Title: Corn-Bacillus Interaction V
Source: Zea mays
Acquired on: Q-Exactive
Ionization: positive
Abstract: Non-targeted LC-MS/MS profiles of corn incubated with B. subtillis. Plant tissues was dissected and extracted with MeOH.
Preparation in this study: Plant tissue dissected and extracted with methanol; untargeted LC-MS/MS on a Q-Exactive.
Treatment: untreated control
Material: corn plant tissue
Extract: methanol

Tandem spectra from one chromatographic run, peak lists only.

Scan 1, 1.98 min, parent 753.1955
mz  RA
396.090  6
381.099  19
380.095  100
231.048  4
218.043  8
185.042  10

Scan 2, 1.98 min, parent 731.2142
mz  RA
212.055  8
196.061  27
194.045  20
179.053  10
178.050  100
166.050  18
150.055  9

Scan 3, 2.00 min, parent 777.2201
mz  RA
242.066  20
225.059  12
224.055  94
212.055  36
197.064  6
196.060  61
195.048  11
194.045  100
181.037  12
167.053  8
166.050  89
153.054  6
137.047  5
123.044  5

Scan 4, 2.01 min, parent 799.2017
mz  RA
495.082  4
427.104  20
426.101  100
396.090  14
231.048  48
203.053  17
191.055  13
186.045  6
185.042  79

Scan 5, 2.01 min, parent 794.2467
mz  RA
243.069  7
242.066  58
225.059  13
224.055  100
212.055  12
197.064  6
196.060  62
194.045  20
181.037  11
166.050  19
153.054  5

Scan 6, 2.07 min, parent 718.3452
mz  RA
495.287  5
494.284  38
493.281  100
464.254  6
450.239  4
265.086  19
251.070  8
229.202  7
214.191  4
155.118  11
100.076  4
98.096  6

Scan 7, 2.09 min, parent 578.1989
mz  RA
343.148  6
342.145  28
325.118  12
214.071  7
204.085  14
203.081  100
157.076  30
150.055  4
140.071  8
130.065  5

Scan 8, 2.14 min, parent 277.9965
mz  RA
277.997  6
120.981  9
102.970  22
86.097  10
84.960  100

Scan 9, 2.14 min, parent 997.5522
mz  RA
505.280  7
494.284  34
493.281  100
464.254  5
265.086  16
251.070  5
229.202  5
155.118  7
98.096  5

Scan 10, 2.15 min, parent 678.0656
mz  RA
339.046  16
291.993  18
275.997  13
274.990  20
263.998  41
249.007  12
248.003  67
245.987  12
237.006  15
236.003  100
233.988  23
166.050  95
123.044  12
116.966  11

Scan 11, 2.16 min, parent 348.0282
mz  RA
325.011  10
307.001  20
265.974  34
255.990  39
239.996  38
237.980  21
225.980  9
221.985  19
212.985  12
212.001  18
210.988  11
209.985  100
181.990  38
151.979  16

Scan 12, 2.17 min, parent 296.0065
mz  RA
296.007  26
277.997  12
274.030  9
256.019  38
246.035  5
240.018  5
200.030  15
120.981  7
102.970  20
84.960  100

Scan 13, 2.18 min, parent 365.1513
mz  RA
365.155  23
266.089  23
265.086  100
265.059  4
247.076  5
146.036  7
145.028  5
120.057  36
119.049  51
91.054  12

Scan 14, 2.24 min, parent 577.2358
mz  RA
577.235  34
532.230  33
531.228  100
493.280  12
489.226  9
368.082  6
315.070  12
314.066  23
203.085  8

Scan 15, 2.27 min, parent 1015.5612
mz  RA
524.294  20
523.292  65
494.285  34
493.281  100
464.265  7
295.102  6
281.086  7
265.085  16
251.074  6
229.206  8
214.194  7
155.118  17
100.077  6
98.097  7

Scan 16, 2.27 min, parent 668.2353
mz  RA
328.100  12
327.097  58
310.090  23
309.086  100
282.099  12
281.092  74
265.101  7
178.123  23
166.050  12
127.039  5

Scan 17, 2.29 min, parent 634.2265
mz  RA
216.063  26
210.085  14
209.081  100
198.053  10
181.086  26
178.058  4
177.055  31
153.091  12
149.060  35
125.060  6
121.065  12
106.041  6
93.034  12

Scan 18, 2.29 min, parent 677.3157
mz  RA
559.290  8
558.277  38
557.273  100
516.274  4
515.272  12
505.286  6
265.089  8
260.030  6
198.977  4

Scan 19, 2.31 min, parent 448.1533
mz  RA
448.154  13
385.155  17
384.153  77
241.099  13
224.059  15
209.081  100
181.086  32
177.055  30
153.093  13
149.060  38
147.044  6
125.060  7
121.065  11
93.034  11

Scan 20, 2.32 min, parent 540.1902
mz  RA
223.042  6
210.084  14
209.081  100
181.086  30
177.055  34
153.091  14
150.063  5
149.060  42
125.060  7
121.065  15
106.041  8
93.034  13

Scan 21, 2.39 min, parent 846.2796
mz  RA
410.106  14
380.092  23
379.088  100
231.048  31
185.042  33
169.047  15
157.047  10
141.052  8
127.037  6
125.021  7
113.021  10
97.026  8
96.018  8
95.010  7

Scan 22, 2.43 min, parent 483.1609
mz  RA
290.102  34
258.076  52
230.081  28
211.090  65
210.084  96
209.081  100
196.060  27
182.090  29
181.086  35
178.059  28
177.055  38
166.050  30
150.063  34
149.060  49

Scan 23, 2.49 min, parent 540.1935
mz  RA
223.046  5
210.087  13
209.081  100
181.086  31
181.052  6
177.055  30
153.091  15
149.060  36
125.061  7
121.065  14
106.041  9
93.034  11

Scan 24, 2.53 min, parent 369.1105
mz  RA
369.106  100
351.107  12
338.082  22
337.079  88
337.042  5
305.052  14
208.072  12
207.065  76
175.039  40
147.046  10
124.087  12
119.049  10
109.030  5
81.034  11

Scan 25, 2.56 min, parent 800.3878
mz  RA
495.286  5
494.284  35
493.281  100
464.256  6
450.239  4
266.089  4
265.086  15
251.070  5
229.203  6
155.118  8
146.060  8
98.096  5

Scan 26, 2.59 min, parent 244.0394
mz  RA
216.018  13
199.012  5
198.007  100
197.012  12
180.000  22
84.960  5

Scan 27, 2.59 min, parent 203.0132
mz  RA
198.009  5
162.007  12
159.039  7
150.031  100
143.998  5
141.026  49
139.982  34
127.028  22
118.025  7
84.960  17

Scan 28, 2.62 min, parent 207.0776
mz  RA
167.053  11
166.050  100
149.060  6
143.997  30
125.986  12
120.981  5
102.970  14
84.960  72

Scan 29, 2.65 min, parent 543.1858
mz  RA
543.184  72
365.137  10
363.128  8
345.113  16
333.115  32
311.132  44
279.104  12
212.078  9
211.076  42
203.054  15
175.078  36
161.062  26
137.060  100
86.097  12

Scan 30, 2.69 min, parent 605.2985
mz  RA
605.294  30
494.285  38
493.281  100
322.147  6
266.093  11
265.086  52
251.072  6
229.202  19
155.118  22
120.058  10
119.049  18
100.077  8
84.081  6

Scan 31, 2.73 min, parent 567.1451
mz  RA
549.317  6
535.291  14
518.285  11
517.280  25
265.091  14
194.048  21
167.073  5
167.056  10
166.053  100
155.120  9
153.105  6
138.057  31
127.041  7
110.062  8

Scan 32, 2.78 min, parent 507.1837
mz  RA
507.184  100
447.000  7
347.096  68
287.076  10
285.099  15
255.876  6
177.057  39
150.138  7
145.031  8
86.097  8
76.108  7

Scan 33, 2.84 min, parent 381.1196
mz  RA
183.149  30
178.058  13
177.055  100
156.138  13
145.028  21

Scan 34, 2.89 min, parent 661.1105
mz  RA
488.066  29
487.055  67
469.052  26
432.039  12
431.031  76
421.049  9
414.028  10
413.018  73
407.030  9
403.034  100
395.014  24
389.017  39
385.023  58
177.055  61

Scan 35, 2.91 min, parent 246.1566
mz  RA
206.135  14
205.131  100
178.120  22
124.087  56

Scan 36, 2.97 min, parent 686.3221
mz  RA
522.278  24
521.275  49
504.267  18
503.266  60
494.293  13
493.284  35
266.089  24
265.086  100
257.197  16
239.187  17
155.118  35
153.102  14
120.057  22
119.049  27

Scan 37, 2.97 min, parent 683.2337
mz  RA
683.234  83
459.160  49
458.155  100
443.133  9
401.122  19
386.974  6
309.727  6
305.105  7
137.026  5
81.007  5

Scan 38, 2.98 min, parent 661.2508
mz  RA
493.281  100
375.147  6
339.115  19
329.101  28
295.100  6
265.090  23
229.206  5
181.052  17
177.055  40
167.072  17
155.120  8
127.040  18
109.030  7
99.045  5

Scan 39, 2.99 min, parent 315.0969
mz  RA
250.939  18
232.928  27
218.067  17
217.061  100
184.981  5
166.971  12
149.061  4
84.961  5

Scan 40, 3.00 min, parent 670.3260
mz  RA
670.329  48
519.125  6
503.271  10
448.230  22
266.091  9
265.086  100
231.976  5
186.230  5
184.147  20
162.189  6
153.104  30
120.058  11
119.050  23
84.081  39

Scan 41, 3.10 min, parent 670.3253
mz  RA
670.323  51
504.281  9
503.266  18
462.237  13
449.234  9
448.224  26
266.089  20
265.086  100
184.145  21
155.120  9
153.102  27
120.058  9
119.049  20
84.081  33

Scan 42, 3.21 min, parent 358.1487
mz  RA
358.147  32
313.127  5
312.150  25
311.146  100
255.084  51
224.942  6
211.058  20
206.932  6
155.033  13

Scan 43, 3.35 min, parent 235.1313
mz  RA
235.131  100
196.063  50
179.109  26
178.052  94
177.055  39
172.979  14
172.954  7
170.960  8
166.052  10
152.950  7
150.057  27
142.124  22
136.054  8
90.977  9

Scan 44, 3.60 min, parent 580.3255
mz  RA
580.325  78
487.356  5
486.351  25
469.334  33
468.331  100
422.198  7
371.117  9
328.217  17
310.201  45
254.178  16
236.168  7
184.076  7
181.053  5
147.044  36

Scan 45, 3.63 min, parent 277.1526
mz  RA
277.152  100
254.079  16
251.148  7
250.141  68
231.064  8
230.959  7
213.924  8
149.025  19
141.092  9
133.067  8
123.118  8
90.978  6
84.960  9
80.948  73

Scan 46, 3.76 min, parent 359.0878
mz  RA
194.045  15
167.053  10
166.050  100
138.057  5

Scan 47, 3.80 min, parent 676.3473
mz  RA
601.316  9
583.306  7
531.295  9
530.297  34
529.294  100
511.285  14
426.268  18
409.252  9
334.220  9
277.216  11
273.125  12
272.119  24
231.043  11
170.100  43

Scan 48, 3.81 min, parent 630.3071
mz  RA
555.286  9
484.263  10
483.252  21
466.245  38
465.242  100
397.184  10
396.179  10
312.163  25
305.216  24
294.157  16
268.091  10
231.044  21
145.062  12
81.070  19

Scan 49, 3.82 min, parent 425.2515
mz  RA
425.251  100
407.872  3
404.789  2
379.124  5
376.447  3
362.891  5
288.925  5
274.045  3
250.943  12
232.928  21
220.938  13
177.056  4
90.977  12
78.897  2

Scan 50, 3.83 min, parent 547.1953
mz  RA
499.184  5
485.171  11
384.156  5
383.149  40
367.184  13
349.169  19
231.105  11
229.089  4
167.073  12
147.044  100
119.050  14
91.055  5

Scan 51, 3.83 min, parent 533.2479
mz  RA
533.245  19
422.259  31
421.256  100
365.236  9
184.074  39
147.046  9
134.983  10

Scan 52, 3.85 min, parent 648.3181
mz  RA
573.286  17
502.266  29
501.263  100
483.252  27
380.226  17
348.199  17
337.184  11
291.195  19
285.126  38
233.059  17
231.043  19
179.049  29
162.022  24
76.022  18

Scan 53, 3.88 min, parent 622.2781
mz  RA
622.276  100
577.253  6
554.268  7
494.244  12
493.233  80
351.309  7
349.185  9
288.269  5
279.061  7
278.078  21
177.066  6
147.045  9

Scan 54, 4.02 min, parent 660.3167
mz  RA
514.278  37
513.262  100
481.245  28
410.242  10
378.215  32
346.190  20
334.041  9
233.063  38
231.046  10
179.051  29
162.024  24
116.017  9
81.071  28
76.022  21

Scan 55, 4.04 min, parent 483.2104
mz  RA
483.211  29
372.224  34
371.219  100
275.202  4
270.181  5
134.983  17
81.071  6

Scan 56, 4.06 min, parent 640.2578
mz  RA
640.258  100
511.224  9
385.172  19
369.201  11
352.195  9
351.184  42
346.043  9
333.178  10
330.067  11
312.049  51
268.064  11
255.033  12
219.033  10
201.021  9

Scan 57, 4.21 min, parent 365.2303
mz  RA
365.230  100
305.159  3
304.155  3
301.928  2
285.138  3
202.110  2
162.129  3
128.163  2
123.117  2
95.050  2
90.977  8

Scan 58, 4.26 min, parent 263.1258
mz  RA
263.125  100
240.913  11
203.072  6
193.141  8
187.077  7
152.991  7
149.061  13
135.004  9
134.947  6
128.954  12
123.117  10
107.087  8

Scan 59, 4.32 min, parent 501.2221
mz  RA
501.222  42
390.233  29
389.230  100
134.983  16
80.949  4

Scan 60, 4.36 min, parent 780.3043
mz  RA
323.096  5
184.073  59
148.047  11
147.044  100
119.050  5
86.097  5

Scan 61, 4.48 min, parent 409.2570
mz  RA
409.256  100
393.393  2
364.267  1
337.207  1
322.310  4
319.199  1
295.154  1
269.139  1
233.041  1
158.155  1
90.977  1
86.097  1
82.946  1
80.949  3

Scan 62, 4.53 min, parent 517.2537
mz  RA
517.253  27
406.264  30
405.261  100
405.210  5
349.240  5
147.044  17
134.982  13

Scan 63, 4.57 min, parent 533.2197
mz  RA
533.227  21
519.204  54
501.200  11
487.176  37
469.174  11
421.297  11
384.221  21
383.211  100
365.208  24
353.202  13
352.193  17
351.185  74
333.176  17
186.971  21

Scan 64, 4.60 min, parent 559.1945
mz  RA
395.153  12
288.926  5
277.222  4
215.071  15
194.092  7
193.086  63
191.071  23
162.065  8
161.060  100
133.065  25
107.050  19
105.071  19
90.977  4

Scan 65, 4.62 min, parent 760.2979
mz  RA
575.506  18
384.154  19
383.149  77
368.134  11
351.129  10
231.104  9
185.077  22
184.073  95
167.072  8
147.044  100
125.001  8
119.051  9
95.086  5
86.097  11

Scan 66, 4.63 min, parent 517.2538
mz  RA
517.254  65
423.276  10
406.265  23
405.261  100
147.045  8
134.983  4
76.040  5

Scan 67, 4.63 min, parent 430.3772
mz  RA
430.377  100
385.153  19
367.143  17
169.028  8
134.070  7
133.065  96
119.086  11
90.977  7

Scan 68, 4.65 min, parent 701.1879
mz  RA
573.489  10
371.113  23
331.081  18
181.050  15
148.049  8
147.044  100
119.051  6

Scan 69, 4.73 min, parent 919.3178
mz  RA
574.227  9
573.212  20
245.084  8
207.069  10
191.072  5
167.071  16
161.062  9
148.047  14
147.044  100
119.049  16
91.055  6

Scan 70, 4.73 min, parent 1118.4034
mz  RA
563.191  12
417.154  5
400.150  6
399.144  18
367.117  9
339.123  7
246.084  11
245.081  82
181.049  5
167.070  11
148.047  9
147.044  100
119.049  8
91.055  5

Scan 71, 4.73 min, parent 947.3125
mz  RA
784.267  14
783.263  32
591.195  8
207.066  23
205.050  13
193.086  20
191.073  8
189.055  10
175.039  8
162.065  9
161.060  100
147.044  38
133.065  37
105.070  28

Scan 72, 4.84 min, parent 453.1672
mz  RA
453.167  100
413.271  1

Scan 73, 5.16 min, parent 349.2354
mz  RA
349.235  100
309.187  1

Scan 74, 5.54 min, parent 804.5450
mz  RA
804.545  6
621.486  7
185.077  4
184.073  100
146.982  16
125.000  5
86.097  18

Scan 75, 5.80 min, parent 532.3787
mz  RA
329.215  8
269.138  26
214.079  13
213.076  100
211.060  7
195.066  17
185.081  7
177.057  6
167.071  11
149.060  11
143.016  44
139.077  7
115.021  11
89.007  10

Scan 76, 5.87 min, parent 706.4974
mz  RA
664.458  12
663.454  35
608.395  17
607.392  50
576.508  8
552.332  15
551.329  50
496.269  27
495.266  100
440.207  12
439.203  57
384.144  6
383.141  30
327.078  12

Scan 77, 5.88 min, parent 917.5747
mz  RA
917.575  11
640.284  11
639.281  31
622.287  8
621.273  18
579.269  7
553.277  14
552.270  61
551.265  100
547.242  6
537.262  6
503.251  7
493.270  5
479.253  7

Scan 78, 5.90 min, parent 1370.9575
mz  RA
708.513  7
665.462  7
664.457  41
663.454  76
608.395  24
607.391  49
552.332  20
551.328  46
496.269  32
495.266  100
440.207  16
439.203  49
383.141  19
327.078  6

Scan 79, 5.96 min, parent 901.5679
mz  RA
901.561  31
624.290  21
623.289  51
622.282  12
592.264  37
591.260  100
564.269  25
563.268  49
559.236  19
532.243  20
531.240  43
515.254  17
503.255  13
485.242  13

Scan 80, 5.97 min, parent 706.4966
mz  RA
664.458  15
663.454  41
608.395  20
607.391  62
576.506  5
552.332  16
551.328  52
496.269  28
495.266  100
440.207  14
439.203  59
384.144  6
383.141  34
327.077  14

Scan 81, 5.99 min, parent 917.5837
mz  RA
917.590  14
640.283  18
639.283  50
622.273  15
621.274  35
579.269  14
553.273  15
552.270  64
551.266  100
527.310  13
471.244  14
415.175  26
163.114  15
107.051  9

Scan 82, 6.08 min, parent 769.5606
mz  RA
409.242  12
408.238  44
353.179  21
352.176  98
335.168  21
334.165  100
316.154  21
306.169  31
288.159  39
270.149  22
260.164  23
243.141  10
242.154  20
195.003  14

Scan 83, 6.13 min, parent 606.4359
mz  RA
606.437  41
434.290  52
364.182  15
336.181  30
322.164  43
277.164  18
276.159  100
259.152  14
258.149  92
235.133  27
233.128  15
217.123  46
190.126  18
189.127  26

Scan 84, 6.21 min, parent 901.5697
mz  RA
624.287  14
623.283  31
606.243  28
605.240  68
592.264  43
591.260  100
564.271  18
563.268  42
559.234  22
546.221  17
545.218  45
532.242  20
531.239  52
515.245  15

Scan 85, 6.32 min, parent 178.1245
mz  RA
178.125  100
165.043  4
150.055  13
138.103  4
137.109  3
137.084  4
122.061  3
120.052  5
119.049  47
97.077  3
91.054  15
88.022  5

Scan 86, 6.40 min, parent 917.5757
mz  RA
917.573  46
640.286  54
639.282  100
607.256  19
580.264  43
579.261  76
566.247  29
565.245  89
552.275  26
521.255  30
504.246  36
503.244  91
466.233  15
465.229  35

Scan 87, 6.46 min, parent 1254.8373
mz  RA
260.173  20
259.169  100
259.144  5
219.174  26
219.102  27
203.106  17
163.039  14

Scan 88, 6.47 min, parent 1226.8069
mz  RA
260.172  16
259.169  100
259.144  5
219.175  8
203.107  13

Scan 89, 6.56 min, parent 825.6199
mz  RA
628.601  8
353.179  19
352.176  89
335.168  20
334.165  100
316.154  18
307.178  7
306.170  35
289.163  11
288.159  45
270.149  19
262.253  51
260.164  26
242.154  20

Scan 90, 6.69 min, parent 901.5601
mz  RA
624.279  41
623.279  100
622.286  18
605.242  47
592.268  47
591.261  95
564.274  36
563.269  78
559.235  26
546.222  25
545.218  35
532.243  24
531.239  59
517.224  24

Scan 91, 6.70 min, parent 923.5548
mz  RA
923.546  34
756.478  20
755.462  30
647.256  6
646.264  38
645.259  68
613.238  7
595.207  8
569.223  13
556.205  18
551.218  7
538.228  51
537.226  100
325.215  7
